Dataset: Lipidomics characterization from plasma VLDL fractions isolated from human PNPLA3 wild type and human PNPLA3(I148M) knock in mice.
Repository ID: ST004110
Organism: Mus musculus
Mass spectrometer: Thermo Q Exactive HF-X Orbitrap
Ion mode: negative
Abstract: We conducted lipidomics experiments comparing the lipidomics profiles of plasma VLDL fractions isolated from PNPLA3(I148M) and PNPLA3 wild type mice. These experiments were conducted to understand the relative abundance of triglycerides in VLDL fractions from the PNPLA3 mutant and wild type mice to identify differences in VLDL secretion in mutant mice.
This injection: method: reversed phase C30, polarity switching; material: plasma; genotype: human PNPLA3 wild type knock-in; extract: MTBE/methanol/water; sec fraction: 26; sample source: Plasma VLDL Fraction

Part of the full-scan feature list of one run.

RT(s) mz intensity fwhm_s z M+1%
775 543.0273 7.5e4 9 - -
776 896.5644 3.1e5 11 - -
776 834.5673 2.0e5 10 1 48
776 835.5345 1.2e5 6 - -
776 229.0506 9.2e4 12 - -
776 574.8189 8.2e4 3 - -
776 235.9192 7.4e4 17 - -
776 207.1498 7.1e4 10 - -
777 964.5521 9.4e4 11 - -
777 341.1082 8.3e4 26 - -
777 642.8072 8.2e4 71 - -
778 624.8588 1.2e5 17 - -
778 399.1501 7.5e4 16 - -
778 608.8463 2.0e5 54 - -
778 552.9424 1.4e5 10 - -
779 610.8432 1.0e5 30 - -
779 397.3689 9.1e4 34 - -
779 248.7294 9.0e4 5 - -
780 249.0060 3.0e5 31 - -
780 634.8806 7.9e4 24 - -
782 384.9357 1.7e5 9 - -
782 224.9059 1.1e5 13 - -
782 243.0604 1.0e5 16 - -
782 248.8291 1.0e5 57 - -
783 656.8231 1.4e5 114 - -
783 316.9483 1.3e5 12 - -
784 357.0649 1.3e5 6 - -
784 310.9312 1.1e5 12 - -
784 331.1129 8.4e4 21 - -
784 325.1845 6.7e4 7 - -
785 396.8914 1.5e5 14 - -
785 249.9637 1.4e5 11 - -
785 296.9820 1.4e5 12 - -
785 413.0907 8.6e4 16 - -
786 212.9106 1.0e5 10 - -
786 378.9187 8.7e4 13 - -
786 359.0711 8.6e4 6 - -
786 876.5776 8.3e4 12 - -
786 249.0022 3.1e5 5 - -
786 761.5822 1.0e5 6 - -
787 358.8993 2.9e5 7 - -
787 352.8542 2.2e5 5 - -
787 312.9113 2.1e5 4 - -
787 207.9309 1.7e5 8 - -
787 299.9190 1.6e5 15 - -
787 654.8260 1.5e5 36 - -
787 350.8677 1.4e5 7 - -
787 652.8290 1.2e5 10 - -
787 303.9141 1.1e5 6 - -
787 632.8829 8.5e4 7 - -
788 250.1598 1.0e5 84 - -
788 357.1528 9.7e4 5 - -
788 247.7951 9.4e4 126 - -
788 385.1345 8.0e4 27 - -
788 756.9461 6.8e4 5 - -
788 636.8777 6.7e4 11 - -
789 840.5772 2.6e5 10 - -
789 584.9063 2.5e5 51 - -
789 574.8847 2.1e5 39 - -
789 231.0486 6.9e4 17 - -
790 538.9265 1.9e5 43 - -
790 372.1266 8.4e4 27 - -
790 257.1254 7.9e4 8 - -
791 933.5807 2.6e5 11 1 62
791 582.9091 1.2e5 82 - -
791 315.0820 8.7e4 20 - -
792 248.9447 2.8e5 8 - -
792 472.9361 2.2e5 11 - -
792 472.9103 1.5e5 11 - -
792 787.5767 1.4e5 10 - -
792 880.6176 1.3e5 11 1 58
792 453.4317 1.3e5 17 - -
792 474.9076 9.8e4 11 - -
792 375.1523 8.9e4 6 - -
792 400.1089 8.6e4 28 - -
792 428.9639 8.0e4 14 - -
792 329.1584 7.5e4 5 - -
793 540.8583 2.7e5 11 - -
793 737.5845 2.5e5 11 - -
793 514.9218 2.3e5 11 - -
793 508.8941 1.9e5 13 - -
793 709.6472 1.7e5 10 1 56
793 486.9523 1.4e5 13 - -
793 506.8720 1.4e5 15 - -
793 411.3850 1.1e5 46 - -
793 474.9332 1.0e5 10 - -
793 566.8925 9.8e4 12 - -
793 454.9006 8.3e4 7 - -
793 570.8250 8.1e4 11 - -
793 778.6388 8.0e4 10 - -
793 216.1177 7.9e4 17 - -
793 852.9649 7.9e4 17 - -
793 424.9338 7.9e4 10 - -
793 538.8390 7.5e4 15 - -
793 769.5714 7.5e4 12 - -
793 383.1186 7.3e4 23 - -
793 554.8736 3.0e5 12 1 24
793 740.5248 2.9e5 9 1 57
793 500.9066 2.3e5 12 - -
793 522.9103 2.0e5 11 - -
793 688.9584 2.0e5 15 - -
793 221.3874 1.9e5 8 - -
793 1021.5254 1.7e5 9 1 60
793 221.3942 1.3e5 5 - -
793 494.8530 1.1e5 11 - -
793 221.6385 1.1e5 7 - -
793 434.9804 8.8e4 10 - -
793 239.0671 8.3e4 11 - -
793 469.9454 7.4e4 8 - -
793 221.6448 7.4e4 6 - -
793 422.9366 7.3e4 7 - -
793 496.8500 7.2e4 8 - -
794 224.9096 1.3e5 20 - -
794 878.5933 1.3e5 15 - -
794 527.4671 1.3e5 11 - -
794 558.8687 1.2e5 15 - -
794 519.9193 1.1e5 13 - -
794 236.1055 1.0e5 9 - -
794 564.8954 1.0e5 19 - -
794 503.9072 9.0e4 12 - -
794 797.1876 8.9e4 5 - -
794 554.9390 8.8e4 47 - -
794 1015.5095 8.8e4 8 - -
794 795.5931 8.4e4 5 - -
794 218.0780 8.3e4 36 - -
795 793.6304 2.3e5 14 1 53
795 586.8380 2.0e5 10 - -
795 492.8563 1.7e5 11 - -
795 927.5635 1.2e5 14 - -
795 540.8352 8.1e4 11 - -
795 521.9164 7.9e4 7 - -
795 539.8651 7.4e4 4 - -
795 429.1354 7.2e4 12 - -
795 244.1067 6.8e4 12 - -
796 790.5624 3.1e5 12 1 54
796 534.8672 9.5e4 15 - -
796 532.9314 8.9e4 12 - -
796 488.8621 8.0e4 5 - -
796 207.1446 7.8e4 10 - -
797 896.5652 2.3e5 12 1 59
797 863.6016 1.5e5 12 - -
797 738.5864 1.2e5 14 - -
797 248.7298 1.1e5 18 - -
797 964.5503 1.0e5 11 - -
797 543.0276 6.9e4 8 - -
798 396.8914 1.2e5 47 - -
798 530.9345 1.0e5 16 - -
798 329.1586 6.8e4 21 - -
799 586.9035 3.0e5 147 - -
799 616.8702 1.1e5 92 - -
799 658.8201 1.0e5 25 - -
799 294.9538 7.4e4 9 - -
799 814.5025 6.9e4 6 - -
800 862.5986 2.9e5 12 - -
800 604.8519 2.3e5 138 - -
800 618.8676 2.2e5 48 1 23
800 312.9111 1.3e5 15 - -
800 280.0899 1.1e5 65 - -
800 590.8981 1.0e5 42 - -
800 879.5965 8.1e4 14 - -
800 471.1465 6.8e4 12 - -
800 562.8748 1.0e5 11 - -
800 485.1621 6.7e4 18 - -
801 285.9092 8.5e4 47 - -
802 507.2076 1.3e5 29 - -
802 249.0140 1.2e5 7 - -
802 350.8673 1.2e5 5 - -
802 621.8681 7.1e4 16 - -
803 257.9394 1.2e5 60 - -
803 929.5390 7.0e4 6 - -
803 341.1080 6.8e4 5 - -
804 640.8102 1.1e5 42 - -
804 357.0776 8.6e4 8 - -
804 573.8910 7.7e4 19 - -
805 304.9144 8.1e4 11 - -
806 249.1201 8.3e4 21 - -
806 600.9194 6.8e4 16 - -
807 346.9972 7.0e4 6 - -
808 249.9639 1.7e5 25 - -
808 331.1129 7.1e4 14 - -
809 851.6302 1.1e5 8 - -
809 237.0756 9.3e4 29 - -
809 428.1016 7.2e4 25 - -
810 735.5826 7.6e4 48 - -
810 216.1176 7.4e4 5 - -
811 372.1267 6.9e4 8 - -
812 708.5466 1.4e5 10 - -
812 224.9070 1.4e5 12 - -
812 777.5411 1.0e5 6 - -
815 403.0931 1.0e5 23 - -
815 311.1691 8.4e4 54 - -
816 357.0644 1.3e5 44 - -
816 342.0533 8.8e4 19 - -
816 690.9558 7.5e4 5 - -
816 764.5259 6.9e4 5 - -
817 280.9400 3.2e5 30 - -
817 209.1541 8.0e4 8 - -
817 230.0413 7.3e4 35 - -
818 263.9853 1.8e5 47 - -
818 346.9972 8.2e4 8 - -
